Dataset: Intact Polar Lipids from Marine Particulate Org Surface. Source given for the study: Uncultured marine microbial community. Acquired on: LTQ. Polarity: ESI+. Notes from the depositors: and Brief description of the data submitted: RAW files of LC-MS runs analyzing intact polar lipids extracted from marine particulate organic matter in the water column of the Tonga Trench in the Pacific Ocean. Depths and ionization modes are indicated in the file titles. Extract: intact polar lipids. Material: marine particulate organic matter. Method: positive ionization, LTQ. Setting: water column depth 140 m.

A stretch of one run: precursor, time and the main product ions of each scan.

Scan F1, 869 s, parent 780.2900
[
761.5235 100
747.4955 60
600.4841 56
762.3532 47
585.2482 42
599.5724 38
598.4909 34
617.4875 34
640.1326 34
760.8395 32
567.0651 29
618.4683 29
771.0676 24
744.4428 23
515.0630 22
581.5438 22
748.4481 21
682.6785 21
582.3932 21
719.2195 21
701.6464 20
763.3391 18
778.7783 17
720.2487 17
743.1048 16
589.2986 16
700.7882 16
580.4365 16
]

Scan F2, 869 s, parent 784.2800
[
765.3273 100
509.3639 61
589.1657 58
523.5169 57
537.4573 53
766.6270 46
751.3397 32
685.6827 30
752.2340 25
603.4736 25
755.3698 24
621.0439 22
748.4200 21
510.2825 20
764.5611 18
538.4818 18
709.7376 18
725.2664 18
493.2628 17
604.7901 17
589.9266 16
551.7109 16
524.4929 15
724.3801 15
684.8880 15
747.4683 14
767.6253 12
749.5468 11
]

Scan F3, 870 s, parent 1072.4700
[
415.1987 100
727.4081 34
641.4927 16
313.2479 16
1055.5803 15
1053.3451 12
529.2461 11
511.2632 8
527.1880 8
528.2003 7
877.3595 6
397.2430 6
876.3091 6
1054.4080 6
311.2025 5
799.5084 5
385.3049 5
878.4590 4
513.1940 4
1037.7593 4
531.2220 4
1052.2285 4
1035.9233 3
1034.9318 3
1037.0996 3
623.5081 3
1038.4550 3
525.1453 3
]

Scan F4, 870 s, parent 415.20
[
239.0483 100
322.9771 25
397.2775 24
237.2441 12
221.1804 6
151.1756 5
123.0705 5
333.1738 5
159.0091 2
137.1453 2
369.4360 2
165.1190 2
361.4368 1
351.3897 1
315.1100 1
]

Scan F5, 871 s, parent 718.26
[
285.2069 100
539.1121 59
311.2573 48
538.1302 43
286.2408 26
521.4915 24
520.4243 16
699.6852 15
310.2333 15
309.2186 15
700.5916 14
536.9723 8
682.4308 5
683.4308 5
698.8264 4
657.3426 3
519.4102 3
283.2099 3
555.4063 3
576.4335 2
577.6194 2
685.2357 2
686.1856 1
507.3373 1
554.6638 1
287.3389 1
311.8962 1
556.4273 1
]

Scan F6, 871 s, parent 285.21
[
229.2198 100
123.1117 59
94.9439 58
109.0500 57
210.9911 50
137.0829 48
97.1037 35
80.9425 29
230.1269 27
111.0928 20
151.1180 18
123.9919 17
103.0625 17
144.9669 14
79.0225 7
84.9807 6
193.1970 5
99.0843 5
159.1346 4
181.1838 4
265.9720 4
93.0096 3
124.8432 3
192.0128 2
153.2024 2
106.9479 2
127.0578 2
140.0346 1
]

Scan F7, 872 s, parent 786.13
[
607.5062 100
333.2245 62
331.1754 55
606.4069 50
605.3374 32
591.9565 24
751.3906 21
332.3121 20
749.4095 18
754.4970 17
767.4431 16
589.4085 16
768.2568 15
766.5585 14
335.2628 12
769.1909 12
591.3355 11
750.3673 11
305.2837 10
241.2079 9
503.4293 9
495.3392 8
257.1609 8
753.6556 7
239.1863 7
725.1150 7
588.5524 7
587.6260 6
]

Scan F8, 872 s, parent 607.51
[
589.4238 100
515.4426 66
588.3743 61
455.3329 55
332.2847 52
514.3655 52
497.4019 51
399.1342 43
333.3049 43
417.3950 41
335.3047 39
253.2961 34
331.2200 32
240.2701 29
215.2672 29
377.3475 28
401.2638 28
376.1276 27
301.3343 27
255.0808 26
243.2778 26
329.3674 26
237.2280 25
295.2484 22
378.1710 22
197.2470 21
267.2380 21
363.3969 21
]

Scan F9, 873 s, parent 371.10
[
329.0023 100
194.9495 46
352.9986 31
310.9641 27
294.9723 14
268.9221 10
314.1712 5
116.8764 4
252.8301 3
203.0164 3
237.0180 3
286.9855 3
329.9951 3
160.9858 2
354.0910 2
355.2201 2
313.0944 1
312.0042 1
234.7886 1
196.0564 1
]

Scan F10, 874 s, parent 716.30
[
285.2111 100
537.3179 36
309.2850 35
519.5153 30
536.4593 24
518.4014 14
699.1104 12
698.2108 10
681.0753 9
535.5681 9
554.4062 7
655.4401 6
283.2188 5
697.3232 5
311.2950 4
592.2775 4
613.4688 3
575.5291 3
591.3167 2
679.8187 2
683.0648 2
612.1713 2
656.3292 2
310.3307 2
517.5679 2
657.3168 2
654.7557 2
507.0004 2
]

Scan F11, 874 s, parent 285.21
[
229.0849 100
122.9824 33
95.0206 32
108.9913 32
137.0794 27
211.1226 23
111.0752 15
103.0292 10
81.0179 9
151.1796 9
193.1751 6
159.0844 5
85.0372 4
91.0865 4
172.9890 3
141.0963 3
208.9906 3
101.0089 3
99.1081 2
131.1034 1
]

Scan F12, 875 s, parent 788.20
[
608.4017 100
333.2081 63
609.4385 37
607.3989 35
334.2127 29
647.9267 23
752.3530 19
590.4496 16
335.3408 15
755.3582 14
331.1273 13
770.2960 11
769.2396 10
516.4333 9
592.9694 9
591.4256 9
515.3940 8
754.4255 8
589.3362 7
751.3793 7
332.1679 7
241.1906 6
305.2093 6
626.4490 6
756.5201 5
771.2906 5
753.4600 5
495.3357 5
]

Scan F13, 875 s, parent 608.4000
[
516.3616 100
590.4569 94
589.4669 41
515.3637 36
534.5676 35
331.2010 35
334.2606 33
433.4196 22
470.4648 20
498.5773 19
173.0831 17
229.1660 17
257.2122 16
469.2426 16
279.1607 15
259.1285 15
420.4024 15
591.3651 14
335.2220 14
165.9366 14
376.2273 14
377.3443 14
273.1269 14
240.8224 14
497.3303 14
318.2561 13
533.3753 13
275.3146 12
]

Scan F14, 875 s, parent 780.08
[
761.6752 100
598.5096 50
585.3393 48
760.8602 44
599.6455 40
639.7164 35
762.7347 30
744.4781 27
580.5885 26
600.6288 26
616.4714 26
582.5299 24
617.2958 17
700.5739 17
746.8751 17
586.2170 16
770.0988 16
551.3593 14
590.9853 14
507.4980 14
729.4341 13
748.2087 13
618.4216 13
771.1462 13
681.5065 12
749.1876 11
764.3674 11
452.2849 10
]

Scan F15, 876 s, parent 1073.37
[
415.2247 100
727.4137 33
313.2358 21
416.1961 16
641.4661 14
1055.5892 12
529.2769 8
1054.6401 8
1056.4999 7
728.5472 6
1053.3452 6
397.1930 5
311.3487 5
799.4102 5
511.1550 4
513.1611 4
878.3582 4
527.1562 4
642.5270 4
1037.5197 4
623.5170 4
385.2781 4
877.3959 3
322.9627 3
545.2900 2
530.2765 2
879.5499 2
531.2877 2
]

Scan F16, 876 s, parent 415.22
[
239.0653 100
322.8749 21
397.2495 15
237.2526 14
240.0793 5
123.0447 3
221.2395 3
255.0707 3
164.9391 2
125.1179 2
137.0682 2
361.0661 2
343.1398 2
333.3477 2
353.1735 2
379.4616 2
159.0605 1
150.9917 1
369.2047 1
143.0219 1
]

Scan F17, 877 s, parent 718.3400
[
285.2046 100
539.1970 58
311.2332 46
538.2092 34
286.2057 34
521.4997 22
309.1697 21
520.3723 17
310.2330 17
537.4109 15
682.3959 10
700.1990 8
699.3503 7
701.0881 6
519.3439 6
536.5726 5
284.3411 4
283.2706 4
555.3442 3
685.2621 2
312.2089 2
683.5115 2
447.3449 2
554.2579 2
656.8311 2
523.0867 2
235.0424 1
662.5833 1
]

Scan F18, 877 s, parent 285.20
[
229.1168 100
95.0029 61
136.9333 42
109.0715 42
123.0128 31
230.2493 26
110.1328 25
81.0458 25
211.0533 24
97.0041 21
212.1366 19
111.1437 17
194.0374 11
96.0824 10
227.9466 8
137.8371 8
103.0253 7
83.0808 7
85.0796 6
159.1036 6
82.1050 4
135.0185 3
172.9427 3
139.1368 2
79.0978 2
112.0915 2
124.1028 2
151.1073 1
]

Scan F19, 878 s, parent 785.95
[
331.2076 100
605.4065 93
591.8040 87
766.3464 48
767.4132 40
749.3964 39
606.4004 38
768.3660 17
752.4450 17
753.4564 16
587.3796 16
754.3954 15
513.3752 15
750.4761 15
332.2590 14
604.6164 13
643.3157 12
257.1823 11
645.6379 11
588.4916 10
725.2933 10
535.4334 10
503.2714 10
333.3585 10
239.1873 9
726.4011 9
495.3218 9
623.1286 9
]

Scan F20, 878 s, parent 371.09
[
328.9822 100
194.9748 42
352.9588 29
310.9525 27
295.0147 16
268.9066 9
329.9653 5
314.2338 5
116.9045 4
252.9281 3
286.9065 3
203.0032 3
353.9977 3
236.9903 3
160.9469 2
196.0721 2
311.9332 2
355.0773 2
312.9512 1
234.8459 1
315.2051 1
295.9915 1
]

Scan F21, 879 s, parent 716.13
[
696.5411 100
536.2662 89
655.1931 76
683.1758 66
697.4337 66
309.2291 53
698.3992 51
518.4098 51
285.2060 47
699.2266 46
612.2626 42
575.5521 35
680.2371 22
613.0643 20
519.4277 19
684.3781 17
687.2742 16
448.3152 15
674.0817 15
685.2603 14
458.1729 14
517.3854 14
507.0785 13
671.2691 13
563.2850 13
669.3961 13
621.1278 12
387.1570 12
]

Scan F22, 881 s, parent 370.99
[
328.9299 100
194.9980 27
353.1110 19
311.0090 16
294.9583 10
268.7823 7
237.1719 3
286.9091 2
116.9259 2
252.8659 2
203.0904 2
352.4136 1
]

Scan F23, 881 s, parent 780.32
[
761.4728 100
762.5174 71
585.2812 69
599.6227 63
600.5617 50
639.6758 47
618.5445 31
747.1665 27
617.4696 27
489.3434 27
581.9437 25
598.7058 23
582.6546 23
734.9774 23
748.6796 20
748.0681 19
743.7836 18
682.6033 18
683.6419 17
719.7790 16
763.6870 15
700.8088 15
551.2255 14
744.6013 14
602.8991 14
586.4778 14
507.5728 14
616.8098 12
]

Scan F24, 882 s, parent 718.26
[
285.1817 100
286.2751 50
700.2681 37
538.6910 33
537.9847 33
309.2302 32
520.3864 25
311.2711 22
310.2579 17
699.1696 16
537.1351 16
519.3591 14
521.4129 13
682.3502 11
555.5638 11
685.1368 9
467.3708 9
576.4438 8
539.5464 7
657.2228 5
577.5937 5
671.0615 5
283.1194 5
686.2781 4
701.3814 4
675.5257 4
716.5433 4
579.2731 4
]

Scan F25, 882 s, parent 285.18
[
229.2400 100
94.9121 42
108.9256 37
211.0722 29
111.1030 25
123.0599 24
230.2753 18
212.0799 12
143.1281 11
125.0504 10
138.1709 8
96.9915 8
89.0545 8
98.0271 7
110.1009 6
135.0241 5
136.8795 5
81.0012 4
83.0655 4
112.1228 3
131.1010 3
78.9644 2
118.1084 2
114.9915 2
209.0939 2
124.0026 2
]

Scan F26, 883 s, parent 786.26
[
607.4218 100
333.2253 69
606.4084 32
591.9114 32
331.2783 30
754.5429 21
751.4296 20
767.4869 18
750.5309 16
768.5826 13
589.5395 13
332.2398 13
335.3435 12
605.3316 11
591.2325 8
515.4331 8
588.5554 7
241.2427 7
645.9670 6
305.3131 5
257.2839 5
593.0145 5
497.3652 5
495.2153 5
609.3800 4
755.2470 4
769.4973 4
749.7748 4
]

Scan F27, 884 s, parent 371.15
[
328.9494 100
194.9481 42
352.9973 28
310.9670 26
294.9098 13
268.8371 10
330.0153 8
116.9816 4
314.1782 4
252.8772 4
203.1092 3
353.9624 3
286.9890 3
237.1133 2
311.9871 2
196.0913 2
160.9964 2
355.1010 1
313.0140 1
295.8984 1
315.1895 1
]

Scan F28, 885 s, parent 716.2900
[
285.2271 100
309.1974 61
697.3078 59
698.2964 55
536.4422 49
519.2767 43
518.3672 41
683.2402 31
537.3456 30
679.9919 29
699.3926 24
655.5048 24
507.0687 24
612.3206 18
575.8832 16
684.2477 15
654.8395 15
535.4006 15
613.1937 14
574.9974 14
657.3958 13
656.5024 12
714.7714 11
641.2023 11
554.5549 10
283.2018 10
687.4423 9
310.2258 8
]

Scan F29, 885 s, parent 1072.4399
[
415.2023 100
529.2142 77
1053.3342 53
527.2592 45
1055.5034 38
528.2732 34
511.2545 33
1054.3082 33
727.3364 31
313.2444 30
531.2500 28
530.2219 27
1052.4854 26
513.2213 22
641.5883 18
545.2374 17
877.3628 15
876.3311 15
1035.3512 15
525.2365 14
1039.3641 14
485.2587 14
501.2282 14
512.1547 13
725.5608 12
311.3635 12
509.1939 12
1043.4703 12
]

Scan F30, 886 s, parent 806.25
[
611.1059 100
551.1789 41
612.1574 37
787.5670 34
517.2879 20
786.8115 20
788.4636 17
552.2175 11
608.5054 11
643.4670 10
531.1703 9
625.4151 9
773.7442 9
537.1245 9
745.1132 8
624.5190 8
770.2407 8
778.7048 8
613.1368 8
642.4418 8
746.0150 8
665.8039 8
626.3944 7
772.9215 7
789.6276 7
515.1924 6
533.4181 5
591.3875 5
]

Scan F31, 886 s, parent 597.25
[
553.3040 100
554.2689 34
579.2987 13
552.2808 13
564.2034 13
565.1605 12
578.2701 6
580.3652 4
566.2658 4
506.5174 3
568.3151 2
502.3246 2
503.3199 2
537.3373 2
536.3057 1
569.2297 1
521.2635 1
]

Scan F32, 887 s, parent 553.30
[
521.1956 100
522.2482 92
503.2068 59
504.2696 49
477.2408 34
524.1794 31
478.2401 31
525.2656 27
494.2427 18
466.2751 12
465.3054 10
495.2973 9
452.2550 9
480.2770 7
422.2833 7
481.2180 7
421.3312 7
451.3390 4
438.2950 4
538.2851 4
493.4072 4
437.1617 3
539.3342 3
475.5010 3
449.3289 3
448.2963 3
479.3163 2
450.3519 2
]

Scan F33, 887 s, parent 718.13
[
285.1728 100
286.3167 54
538.3495 53
537.3585 36
699.4859 34
309.1877 29
520.4417 25
539.2732 25
311.3378 21
310.2968 21
521.5304 13
519.5128 12
700.4940 12
554.4561 12
682.3060 10
681.2728 10
575.5049 10
698.6560 10
283.2248 7
576.5781 7
685.1255 7
555.4952 6
577.5229 5
657.1761 5
284.2086 5
524.8124 5
467.2326 4
506.9470 4
]

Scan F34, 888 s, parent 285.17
[
95.0479 100
229.1099 72
111.0656 62
109.0520 61
230.1171 44
123.0604 44
96.9900 36
80.8705 34
212.1884 27
103.1215 16
135.1717 14
160.1252 13
210.1569 13
129.0627 12
138.1176 11
97.9474 9
173.1859 9
88.9880 8
150.9907 8
115.0206 6
117.0285 6
159.2004 6
126.0704 5
112.0899 4
193.1698 4
]

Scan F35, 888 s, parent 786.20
[
607.4193 100
606.4460 76
333.2560 76
591.9045 73
767.5078 42
331.3047 39
332.2299 30
754.3895 29
750.4283 26
605.4177 26
751.3613 20
768.4402 20
591.2862 18
589.4330 15
592.9134 15
753.5052 14
588.4123 14
749.5454 14
515.3372 14
624.4919 12
645.5947 11
766.5258 11
769.2681 10
257.1607 10
330.6719 10
755.0732 10
752.4874 10
514.4390 10
]

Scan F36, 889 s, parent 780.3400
[
761.3546 100
762.4597 76
585.1875 68
617.4083 42
599.5483 40
618.6030 37
600.5420 28
582.3126 26
748.6763 26
747.3909 20
581.4815 16
489.3309 14
744.4012 13
639.6509 12
743.6121 12
683.5403 12
682.4410 11
736.6022 10
721.2031 10
735.4418 10
737.8229 9
551.3172 9
763.6545 9
263.2015 8
311.1330 8
705.5674 8
700.7335 8
519.3077 8
]

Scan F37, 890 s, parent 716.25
[
285.1717 100
309.2704 67
537.2272 45
519.4306 42
697.2407 36
536.4091 34
698.4293 29
699.1873 20
655.2007 20
518.3482 16
283.2240 13
683.1627 11
612.1950 11
680.4526 10
681.5203 10
535.3594 9
554.0032 9
684.2823 8
687.2767 8
575.4918 7
591.6920 7
554.6454 7
517.3865 7
574.5152 7
507.0270 6
310.3087 5
656.2385 5
671.1855 5
]

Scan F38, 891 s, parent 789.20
[
609.4385 100
333.2561 46
608.6106 28
335.2318 18
591.5372 18
753.3977 16
771.3829 10
626.5282 9
334.2530 9
756.2006 7
770.5386 6
752.4337 6
241.1980 6
331.1559 6
517.3664 6
607.4122 5
769.8065 5
515.2529 4
594.0164 4
735.3799 4
590.6884 4
257.1614 4
499.4766 4
495.2411 3
648.6519 3
307.3061 3
595.3271 3
755.3583 3
]

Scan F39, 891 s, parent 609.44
[
591.4037 100
517.6034 73
333.2222 48
335.3237 40
590.6426 36
499.3897 35
243.2771 31
259.3146 27
274.2965 26
255.2521 24
331.3724 23
241.1777 20
391.3691 19
553.3483 19
231.1779 17
337.3887 17
257.2155 16
485.2227 16
298.9975 16
535.5440 14
419.0965 14
471.4919 14
525.6614 13
373.2137 13
365.2978 12
265.1564 12
283.2242 12
527.2283 12
]

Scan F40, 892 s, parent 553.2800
[
521.2808 100
503.2072 62
477.2789 34
524.2413 28
494.2303 14
465.3605 12
476.3598 6
480.2872 5
451.2203 5
522.3087 5
493.2762 5
504.3342 4
520.1582 4
421.2658 4
538.3106 3
437.0758 3
525.3855 3
452.2925 2
422.3314 2
481.3788 2
407.3485 2
475.4498 2
495.3004 2
479.2344 1
478.2909 1
449.3636 1
466.3386 1
509.1348 1
]

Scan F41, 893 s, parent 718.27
[
285.1630 100
539.1246 47
538.1324 43
311.2576 36
699.4947 30
286.3431 28
520.3923 21
310.2498 16
521.4843 16
309.2637 15
537.1091 14
682.3915 12
700.3963 9
685.1227 9
555.4520 7
467.1775 6
519.4791 5
701.1760 5
686.1573 4
577.6946 4
493.4073 3
656.9730 3
575.7890 3
524.8084 3
525.9859 3
554.5484 3
556.2368 3
602.7851 2
]

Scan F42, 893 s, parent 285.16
[
95.0121 100
229.2070 85
109.0978 67
211.0859 42
230.0750 33
103.1078 25
124.0719 19
110.0099 16
114.0581 11
123.0145 11
137.0340 7
145.0475 7
110.9247 7
212.2519 6
95.8709 5
140.9639 4
120.9966 3
]

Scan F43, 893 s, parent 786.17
[
591.6927 100
607.4126 78
606.4240 67
333.2209 61
331.1767 52
754.4658 31
767.9556 28
605.4858 26
332.1747 20
751.4195 20
767.2771 19
589.4290 17
750.3834 17
753.4645 14
766.5562 14
257.1989 11
749.5483 10
769.2740 10
588.5178 10
645.7172 8
515.4875 8
592.7715 8
725.3557 7
624.5209 7
752.5012 7
643.4360 7
370.9797 7
644.4691 7
]

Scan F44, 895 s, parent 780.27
[
761.5458 100
618.5579 70
585.1461 68
762.3276 65
599.4583 56
600.5667 53
582.5348 52
617.5082 43
639.8110 32
743.3778 27
760.9427 26
747.4141 22
706.6443 22
748.3384 21
682.5656 21
763.3849 19
543.3229 19
598.5781 18
744.5378 18
700.6031 17
512.8386 16
718.8972 16
507.3229 15
681.5678 14
586.3461 13
567.6687 13
638.4496 13
668.5903 12
]

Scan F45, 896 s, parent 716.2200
[
697.2468 100
285.1568 62
698.3110 61
655.1463 53
699.2581 50
309.1728 44
683.2421 28
575.4280 26
536.4426 25
535.7823 23
537.2824 21
283.1907 21
612.4448 20
656.1711 20
684.3978 16
518.5096 15
554.5544 15
459.3079 15
460.3976 14
519.3645 14
441.4283 13
671.1391 12
657.2585 11
447.4577 11
669.5074 10
517.4590 10
310.3560 10
620.7944 10
]

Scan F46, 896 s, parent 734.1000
[
437.3273 100
715.4227 71
716.4728 48
420.3548 39
455.3002 38
714.5319 24
554.5471 23
688.9492 21
481.3598 20
419.2886 19
701.1506 18
570.5257 18
467.3581 18
703.0060 16
618.8707 16
556.4536 13
707.0411 13
636.5244 13
436.6924 12
538.3235 12
572.5599 11
571.4019 11
507.2583 11
539.3625 10
561.3377 10
291.0444 10
308.2324 10
673.2036 10
]

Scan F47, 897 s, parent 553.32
[
521.1920 100
503.2597 59
477.3124 28
524.1926 26
465.1920 13
494.3345 12
522.3135 8
451.2527 6
476.2548 6
504.3322 5
493.2810 5
480.2883 5
538.2800 4
421.2750 4
452.3272 4
525.2775 3
479.2132 3
478.3798 3
466.2271 2
437.3243 2
407.2891 2
422.2564 2
449.3381 2
448.2668 2
481.3307 1
495.3553 1
475.2848 1
509.2604 1
]

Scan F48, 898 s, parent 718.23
[
285.1525 100
538.1756 79
286.1797 45
311.3154 43
539.2537 36
309.2232 28
520.5072 26
699.1390 25
310.2107 24
700.6451 22
699.8461 19
682.2492 15
521.5183 13
467.2184 10
685.0579 9
537.1597 9
576.4051 7
686.4942 7
283.1800 6
578.4202 6
708.5911 5
519.4823 5
555.5339 5
701.5054 5
657.2100 4
556.5091 4
577.6765 4
687.3898 4
]

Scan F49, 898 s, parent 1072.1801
[
529.2352 100
1053.3678 80
527.2065 69
528.2651 45
1052.3164 42
511.3012 36
1035.3489 36
1054.2812 33
597.3749 32
530.2328 30
531.2501 29
1055.2893 27
415.1158 27
876.5823 25
571.5145 24
501.2576 22
545.3787 18
513.3198 18
525.1812 18
1034.5817 17
509.3076 16
526.1569 16
481.2578 14
792.0239 13
1043.3037 12
877.4957 12
541.1661 11
532.3206 11
]

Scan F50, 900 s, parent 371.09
[
328.9706 100
194.9594 43
352.9909 29
310.9667 25
294.9357 14
268.9209 9
329.9492 8
116.8704 4
353.9419 4
252.9055 3
203.0479 3
287.0535 3
160.9618 3
237.0238 3
312.0195 2
314.1820 2
195.9770 2
313.0162 2
296.0337 1
]

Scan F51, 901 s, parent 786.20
[
591.8445 100
606.4811 53
332.1906 24
767.4566 23
331.1299 21
591.1707 18
333.2409 18
750.0823 18
607.5164 17
768.3734 17
754.4571 16
725.3091 11
605.4193 10
769.5350 9
644.4111 9
753.5865 9
608.8555 9
589.4012 8
588.4141 8
514.3267 7
643.4518 7
766.5601 6
239.1207 6
592.8768 6
714.4175 6
727.2742 6
511.4543 5
752.7248 5
]
